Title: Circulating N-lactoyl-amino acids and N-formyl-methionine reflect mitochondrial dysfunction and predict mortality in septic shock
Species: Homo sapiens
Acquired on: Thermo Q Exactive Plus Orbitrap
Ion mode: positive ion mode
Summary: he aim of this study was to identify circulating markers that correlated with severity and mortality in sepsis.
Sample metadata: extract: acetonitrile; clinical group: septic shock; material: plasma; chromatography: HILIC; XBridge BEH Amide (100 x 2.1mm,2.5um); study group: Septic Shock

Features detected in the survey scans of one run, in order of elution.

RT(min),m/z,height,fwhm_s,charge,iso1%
3.24,309.062,3.9e5,8,-,-
3.24,194.007,2.9e5,8,-,-
3.24,365.024,2.5e5,7,-,-
3.24,362.166,2.4e5,8,-,-
3.24,230.133,2.1e5,7,-,-
3.24,484.291,1.6e5,31,-,-
3.26,227.140,9.6e5,10,-,-
3.26,371.167,5.8e5,10,-,-
3.26,420.124,5.6e5,8,-,-
3.26,227.107,5.0e5,12,-,-
3.26,227.242,4.0e5,8,-,-
3.26,250.104,2.4e5,9,-,-
3.26,323.039,2.1e5,6,-,-
3.28,177.075,2.8e5,8,-,-
3.28,258.108,2.5e5,15,-,-
3.28,86.069,2.5e5,9,-,-
3.28,300.155,2.2e5,12,-,-
3.30,114.734,1.3e6,5,-,-
3.30,113.404,1.3e6,12,-,-
3.30,186.069,3.7e5,13,-,-
3.30,155.093,3.3e5,13,-,-
3.30,153.058,2.7e5,12,-,-
3.30,229.004,2.7e5,9,-,-
3.30,225.269,2.4e5,9,-,-
3.30,302.196,2.4e5,9,-,-
3.30,226.082,2.1e5,14,-,-
3.30,209.117,2.0e5,28,-,-
3.30,71.048,2.0e5,14,-,-
3.32,172.119,1.4e6,14,-,-
3.32,330.227,8.1e5,14,-,-
3.32,86.071,6.1e5,12,-,-
3.32,339.141,5.8e5,12,-,-
3.32,439.173,5.8e5,14,-,-
3.32,279.131,4.5e5,8,-,-
3.32,112.050,4.0e5,14,-,-
3.32,385.149,2.0e5,22,-,-
3.34,114.053,1.5e6,10,-,-
3.34,114.147,6.3e5,13,-,-
3.34,284.186,2.9e5,10,-,-
3.34,551.102,1.4e5,6,-,-
3.36,425.189,9.3e5,7,-,-
3.36,370.208,4.9e5,16,-,-
3.36,80.948,2.3e5,14,-,-
3.38,288.130,9.2e5,7,-,-
3.38,356.192,2.8e5,7,-,-
3.38,114.099,2.7e5,4,-,-
3.38,358.208,2.6e5,8,-,-
3.38,82.945,1.4e5,5,-,-
3.40,427.166,8.3e5,7,1,19
3.40,220.137,3.2e5,11,-,-
3.40,74.096,3.2e5,16,-,-
3.40,326.115,3.0e5,8,1,25
3.40,426.321,2.8e5,9,-,-
3.40,367.223,1.6e5,7,-,-
3.40,285.124,1.1e5,13,-,-
3.40,98.071,1.1e5,38,-,-
3.40,606.135,1.1e5,4,-,-
3.41,175.071,1.1e6,7,-,-
3.41,180.088,1.0e6,9,-,-
3.41,114.080,7.6e5,5,-,-
3.41,157.061,3.1e5,7,-,-
3.41,159.076,2.8e5,8,-,-
3.41,133.050,2.5e5,7,-,-
3.41,874.074,1.7e5,21,-,-
3.41,203.110,1.3e5,8,-,-
3.41,584.121,1.2e5,5,-,-
3.41,343.141,1.1e5,4,-,-
3.43,229.082,4.1e5,8,-,-
3.43,142.086,3.2e5,10,-,-
3.43,177.087,2.0e5,7,-,-
3.43,211.071,1.9e5,8,-,-
3.43,97.028,1.4e5,10,-,-
3.43,585.270,1.3e5,7,-,-
3.43,122.096,1.2e5,12,-,-
3.43,230.114,7.7e4,7,-,-
3.45,100.112,4.2e5,6,-,-
3.45,160.133,1.1e5,7,-,-
3.45,212.074,9.7e4,6,-,-
3.45,122.024,7.6e4,6,-,-
3.45,475.171,7.5e4,12,-,-
3.47,181.061,6.3e5,8,1,11
3.47,125.164,4.6e5,5,-,-
3.47,139.050,4.1e5,10,-,-
3.47,91.054,3.6e5,7,-,-
3.47,378.177,2.5e5,10,-,-
3.47,278.069,1.3e5,11,-,-
3.47,175.054,1.0e5,8,-,-
3.47,201.087,7.8e4,6,-,-
3.47,219.081,7.3e4,6,-,-
3.49,530.275,6.8e5,7,1,32
3.49,224.128,4.6e5,8,1,11
3.49,232.027,4.2e5,11,-,-
3.49,137.071,4.2e5,39,-,-
3.49,159.051,2.4e5,8,-,-
3.49,250.038,2.3e5,11,-,-
3.49,79.228,1.7e5,11,-,-
3.49,111.055,1.6e5,31,-,-
3.49,269.150,1.4e5,13,-,-
3.49,372.202,1.2e5,13,-,-
3.49,280.140,1.2e5,7,-,-
